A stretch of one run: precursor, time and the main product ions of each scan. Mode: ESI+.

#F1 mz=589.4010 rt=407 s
145.0465; 58 | 158.9583; 66 | 184.8982; 65 | 226.1201; 45 | 227.0938; 100 | 230.1785; 46 | 279.2179; 37 | 303.9573; 57 | 311.8569; 78 | 312.2296; 62 | 356.0902; 46 | 360.7889; 43 | 390.8590; 83 | 415.1811; 48 | 419.2463; 75 | 523.1826; 78 | 543.5302; 37 | 578.8973; 65 | 580.7088; 40 | 582.3694; 88 | 586.4447; 62 | 587.3801; 40

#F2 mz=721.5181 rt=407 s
153.0643; 3 | 242.8553; 3 | 259.0848; 3 | 261.8472; 4 | 299.9351; 4 | 327.0854; 3 | 383.1425; 6 | 390.3318; 3 | 439.2076; 7 | 470.3035; 3 | 495.2258; 3 | 495.2655; 13 | 496.2568; 4 | 551.3226; 13 | 607.3884; 4 | 608.4017; 5 | 683.4305; 4 | 685.4339; 100 | 686.8949; 3 | 702.9599; 3 | 717.7862; 3 | 721.5079; 20

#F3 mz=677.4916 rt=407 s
163.1128; 10 | 200.9561; 10 | 251.0495; 12 | 277.0934; 9 | 327.0745; 12 | 344.4243; 10 | 347.7307; 10 | 360.0520; 10 | 377.9238; 10 | 383.1400; 26 | 384.1411; 20 | 428.0330; 12 | 439.2053; 73 | 440.2079; 17 | 462.4809; 11 | 495.2635; 77 | 496.2602; 33 | 551.3259; 100 | 552.3266; 21 | 607.3865; 61 | 608.4104; 13 | 663.4648; 25

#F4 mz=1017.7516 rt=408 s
130.8639; 21 | 212.1565; 20 | 226.9468; 22 | 266.1676; 21 | 286.7642; 18 | 288.9456; 18 | 316.6799; 23 | 327.9456; 21 | 335.1864; 21 | 335.2898; 39 | 353.2074; 22 | 353.3312; 22 | 355.2821; 100 | 356.2935; 41 | 357.1500; 18 | 370.8803; 19 | 551.3532; 18 | 683.3993; 19 | 683.9509; 22 | 685.4382; 71 | 686.4340; 38 | 687.4302; 21

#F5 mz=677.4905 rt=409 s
147.1176; 19 | 187.0042; 10 | 327.0709; 12 | 347.7343; 13 | 376.9223; 12 | 383.1367; 34 | 413.8315; 12 | 439.2026; 77 | 440.1974; 32 | 451.2755; 14 | 495.2644; 100 | 496.2685; 25 | 551.3231; 87 | 551.4373; 11 | 552.3102; 36 | 574.0848; 10 | 588.5767; 11 | 607.3933; 85 | 608.3958; 21 | 663.4597; 24 | 664.4713; 10 | 669.0578; 12

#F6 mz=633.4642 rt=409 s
137.1323; 63 | 175.9906; 60 | 183.1028; 79 | 197.9149; 56 | 297.2045; 100 | 299.8489; 74 | 300.8560; 54 | 302.2004; 77 | 324.1864; 75 | 329.3744; 63 | 394.6927; 56 | 437.2562; 56 | 452.2739; 60 | 455.4327; 67 | 515.0563; 61 | 530.7987; 79 | 539.4173; 58 | 545.0714; 79 | 564.4168; 74 | 587.3948; 65 | 595.4919; 68 | 618.2754; 54

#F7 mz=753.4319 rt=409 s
99.0769; 22 | 196.0852; 26 | 427.7612; 27 | 555.5437; 22 | 662.4589; 23 | 663.4556; 22 | 675.3325; 23 | 684.1434; 23 | 685.4316; 100 | 686.4366; 57 | 692.4175; 38 | 693.3310; 37 | 694.5474; 20 | 695.3911; 27 | 709.3729; 29 | 710.4023; 43 | 711.3672; 38 | 711.3778; 47 | 712.3586; 37 | 713.3671; 24 | 739.9663; 20 | 751.4968; 30

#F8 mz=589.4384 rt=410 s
161.1362; 70 | 200.8179; 100 | 207.1309; 70 | 248.9286; 78 | 254.9115; 92 | 262.1790; 78 | 279.0915; 92 | 313.2150; 76 | 362.9697; 72 | 380.2722; 64 | 393.1873; 74 | 393.2194; 60 | 394.2146; 76 | 400.2918; 58 | 418.1304; 68 | 454.8215; 90 | 508.7612; 78 | 536.6384; 58 | 551.4188; 60 | 582.8642; 66 | 585.1921; 64 | 587.4186; 74

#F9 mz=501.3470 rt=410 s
123.1114; 77 | 137.1293; 94 | 171.1295; 60 | 175.0757; 52 | 214.1062; 60 | 215.8922; 53 | 291.2338; 89 | 330.2456; 52 | 351.0566; 65 | 352.6881; 65 | 401.2719; 58 | 409.2209; 52 | 410.2603; 53 | 416.1589; 77 | 455.3267; 100 | 458.1340; 44 | 459.3617; 60 | 469.3078; 52 | 471.9149; 66 | 491.1790; 53 | 499.1953; 50 | 499.3776; 71

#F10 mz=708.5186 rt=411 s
164.9839; 19 | 174.1447; 18 | 301.0461; 18 | 311.9166; 18 | 352.1688; 20 | 383.1316; 23 | 409.2611; 18 | 433.0963; 22 | 439.2019; 46 | 495.2618; 100 | 496.2657; 43 | 509.2821; 19 | 551.3255; 50 | 607.3830; 69 | 608.3922; 44 | 610.1714; 18 | 610.4418; 18 | 628.7368; 22 | 647.4083; 26 | 663.4556; 29 | 669.4688; 25 | 706.5582; 18

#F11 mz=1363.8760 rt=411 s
147.9831; 14 | 380.9673; 17 | 392.8288; 18 | 495.2721; 15 | 522.8867; 16 | 551.3508; 20 | 582.7969; 15 | 606.9016; 15 | 630.7246; 15 | 636.7571; 16 | 647.3475; 16 | 663.4405; 31 | 664.4585; 16 | 686.4534; 19 | 687.4289; 15 | 687.4898; 16 | 701.4028; 100 | 702.4050; 81 | 703.4022; 54 | 704.4049; 16 | 704.4529; 19 | 752.3129; 17

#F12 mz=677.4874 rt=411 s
80.0765; 8 | 173.1428; 9 | 277.7863; 7 | 307.0997; 12 | 308.1180; 7 | 327.0784; 8 | 343.1549; 7 | 383.1385; 32 | 384.1480; 18 | 439.2032; 69 | 440.2027; 18 | 495.2673; 100 | 496.2651; 28 | 497.2716; 8 | 540.6524; 9 | 551.3284; 45 | 552.3397; 13 | 581.6204; 8 | 607.3902; 52 | 608.3961; 19 | 663.4499; 7 | 664.4072; 8

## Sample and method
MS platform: maXis
Preparation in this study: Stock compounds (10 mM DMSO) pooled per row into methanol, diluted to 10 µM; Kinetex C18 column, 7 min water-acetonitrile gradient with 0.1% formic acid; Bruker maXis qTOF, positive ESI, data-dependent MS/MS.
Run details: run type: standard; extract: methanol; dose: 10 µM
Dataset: NIH Pharmacologically Active Library
Accession: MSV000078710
